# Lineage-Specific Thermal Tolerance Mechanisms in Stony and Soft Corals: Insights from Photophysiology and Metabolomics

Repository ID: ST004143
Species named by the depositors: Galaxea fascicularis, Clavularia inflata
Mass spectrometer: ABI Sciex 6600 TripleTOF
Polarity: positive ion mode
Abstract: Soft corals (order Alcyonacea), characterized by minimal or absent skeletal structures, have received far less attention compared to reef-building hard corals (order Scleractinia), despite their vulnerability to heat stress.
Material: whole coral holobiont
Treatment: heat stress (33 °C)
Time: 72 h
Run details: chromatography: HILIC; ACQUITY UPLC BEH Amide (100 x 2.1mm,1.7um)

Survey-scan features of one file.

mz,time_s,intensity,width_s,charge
198.053,300,2.9e7,14,1
146.081,301,7.9e8,9,1
100.076,301,8.0e7,8,1
241.154,302,7.7e7,4,1
162.112,302,5.4e7,4,1
82.065,302,3.2e7,7,1
204.123,302,3.6e8,3,1
277.089,302,1.4e7,3,1
243.170,304,8.2e8,4,1
88.076,304,1.6e7,6,-
303.155,305,2.7e7,3,1
104.107,306,1.3e8,4,-
176.128,306,3.9e7,4,1
144.102,306,3.0e7,11,-
160.090,306,2.0e7,4,-
160.107,306,1.1e8,4,1
174.124,310,4.9e9,5,1
175.121,310,4.7e7,5,1
104.107,312,6.0e7,17,-
217.155,312,5.3e7,4,1
174.113,313,8.3e7,3,1
116.071,314,2.4e7,6,-
100.076,314,1.4e7,3,-
162.076,316,6.7e7,8,1
185.092,318,1.1e9,3,1
248.149,318,3.0e7,4,1
216.098,318,1.5e7,3,-
162.112,318,1.3e9,3,1
144.102,318,7.1e7,4,1
82.065,319,7.5e7,3,1
146.081,321,2.1e9,7,1
100.076,321,3.7e8,6,1
277.089,321,3.5e8,5,1
82.065,321,1.2e8,6,1
128.071,321,8.4e7,9,1
313.124,321,5.2e7,4,1
458.198,321,4.8e7,4,1
335.106,321,4.7e7,4,1
293.063,321,3.5e7,5,1
182.079,321,2.6e7,5,1
498.178,321,1.8e7,4,1
200.103,324,5.6e7,5,1
258.131,324,2.6e7,4,1
236.149,325,2.3e8,3,1
82.065,325,8.5e7,5,-
148.043,326,1.4e7,5,-
152.074,329,1.4e7,3,1
176.128,330,2.7e9,3,1
146.118,330,4.1e7,3,1
160.108,331,3.2e7,4,1
159.076,332,2.9e7,10,1
187.108,334,4.2e7,5,1
303.155,336,1.4e9,3,1
156.102,336,1.2e8,3,1
204.134,336,2.3e7,30,1
192.123,338,1.7e8,4,1
218.150,338,1.7e7,3,1
203.139,339,3.4e7,4,1
155.082,340,5.8e7,3,1
198.053,340,1.8e7,11,1
176.875,342,4.7e7,8,1
132.077,342,4.2e7,4,1
100.076,342,1.6e7,6,-
94.930,342,1.3e7,4,-
198.149,343,4.9e7,5,1
166.086,344,1.4e9,4,1
144.102,344,1.1e8,4,1
158.118,345,6.8e7,4,1
146.118,345,3.7e7,3,1
176.128,347,2.2e8,4,1
132.102,348,2.4e9,4,1
102.091,349,1.7e7,3,-
162.112,350,3.0e9,5,1
103.039,350,4.5e7,5,1
174.112,350,2.5e7,5,1
152.071,351,1.9e8,3,1
188.092,351,1.8e7,3,-
233.149,351,1.8e7,4,1
146.092,352,3.3e7,3,-
283.069,353,2.3e7,4,1
245.113,353,6.7e9,5,1
144.102,353,4.4e7,4,1
230.090,353,4.3e7,5,1
186.100,353,3.7e7,4,1
104.107,353,1.5e7,7,-
347.145,355,1.7e8,3,1
329.058,357,3.1e7,9,1
160.097,357,2.4e8,16,1
289.139,357,1.7e8,3,1
104.107,357,1.5e7,11,-
146.081,358,8.1e7,10,1
148.097,359,1.7e7,5,1
180.102,359,5.0e8,4,1
162.076,360,1.7e7,11,-
100.076,361,1.6e7,7,-
192.123,361,4.9e8,16,-
193.126,363,4.3e7,15,1
148.043,363,2.9e7,3,1
134.081,363,2.3e7,3,-
202.107,365,3.2e9,3,1
190.107,365,2.0e7,3,1
203.105,365,1.3e7,3,-
236.149,365,4.3e8,3,1
224.089,365,2.6e7,3,1
340.882,369,5.7e7,9,-
380.874,369,4.6e7,8,1
486.839,369,3.2e7,8,1
698.767,369,2.1e7,8,-
274.910,369,8.6e7,9,1
234.918,369,6.5e7,9,1
658.775,369,3.8e7,8,1
592.803,369,2.4e7,8,-
422.885,370,4.6e7,7,1
552.811,370,3.7e7,8,-
462.878,370,3.0e7,7,1
528.850,370,2.4e7,7,1
610.853,370,2.2e7,5,1
870.703,370,1.8e7,7,-
568.842,370,1.6e7,7,1
634.814,370,1.5e7,7,1
625.789,370,1.5e7,6,-
650.845,370,1.4e7,5,1
128.954,371,4.5e8,8,1
268.998,371,2.5e8,5,1
292.960,371,1.4e8,5,1
316.921,371,9.6e7,7,1
250.949,371,8.3e7,7,1
398.924,371,6.7e7,5,1
356.913,371,5.6e7,7,1
480.927,371,5.1e7,5,1
438.916,371,4.1e7,5,1
504.888,371,3.3e7,6,1
433.005,371,3.2e7,4,1
456.966,371,3.2e7,4,1
520.920,371,3.1e7,5,1
544.881,371,2.7e7,5,1
414.955,371,2.5e7,5,1
644.934,371,2.2e7,4,1
668.895,371,2.1e7,5,1
351.001,371,2.0e7,5,1
602.923,371,1.9e7,5,1
620.972,371,1.8e7,4,1
515.008,371,1.7e7,3,1
692.855,371,1.6e7,5,1
740.778,371,1.3e7,6,1
726.936,371,1.3e7,4,1
146.118,371,1.2e9,5,1
104.992,371,1.7e8,7,1
186.995,371,1.3e8,5,1
226.988,371,9.3e7,6,1
332.952,371,5.2e7,5,1
374.963,371,4.8e7,5,1
562.930,371,3.4e7,5,1
538.969,371,3.1e7,4,1
586.891,371,2.7e7,5,1
496.958,371,2.6e7,5,1
605.793,371,2.1e7,5,1
626.884,371,1.9e7,5,1
144.985,371,1.9e7,5,-
750.897,371,1.5e7,4,1
708.887,371,1.3e7,5,1
578.962,371,1.3e7,5,1
764.739,372,2.7e7,8,-
87.044,372,2.1e7,5,1
954.685,372,1.6e7,8,-
446.846,373,4.1e7,8,1
166.086,373,1.1e8,6,1
252.144,376,8.4e8,5,1
179.074,377,8.2e8,5,1
117.055,377,2.3e8,5,1
231.170,377,9.1e8,5,1
100.076,377,7.5e7,5,1
132.102,377,2.1e7,5,1
172.133,379,1.1e8,5,1
180.102,379,3.6e7,5,1
162.113,379,1.4e7,25,1
160.133,379,9.2e7,4,1
104.107,380,1.4e7,9,-
290.160,381,1.8e8,3,1
193.053,381,5.1e7,3,1
192.123,384,3.4e8,40,1
160.097,384,1.5e8,67,1
216.098,384,1.3e7,5,1
262.129,385,1.3e7,3,1
202.107,385,6.3e7,3,1
333.129,387,4.0e7,3,1
204.123,388,2.4e8,3,1
311.116,391,1.3e7,15,1
146.081,392,2.7e7,14,-
187.108,399,1.5e7,8,1
146.081,406,4.3e7,15,1
257.933,410,6.5e7,4,-
262.888,410,1.9e7,5,-
439.142,422,2.2e7,3,1
146.081,422,2.0e7,34,-
189.160,524,2.6e7,9,1
160.097,535,9.4e7,10,-
170.068,561,3.8e7,9,2
160.097,575,8.8e7,12,1
99.055,621,2.0e7,10,-
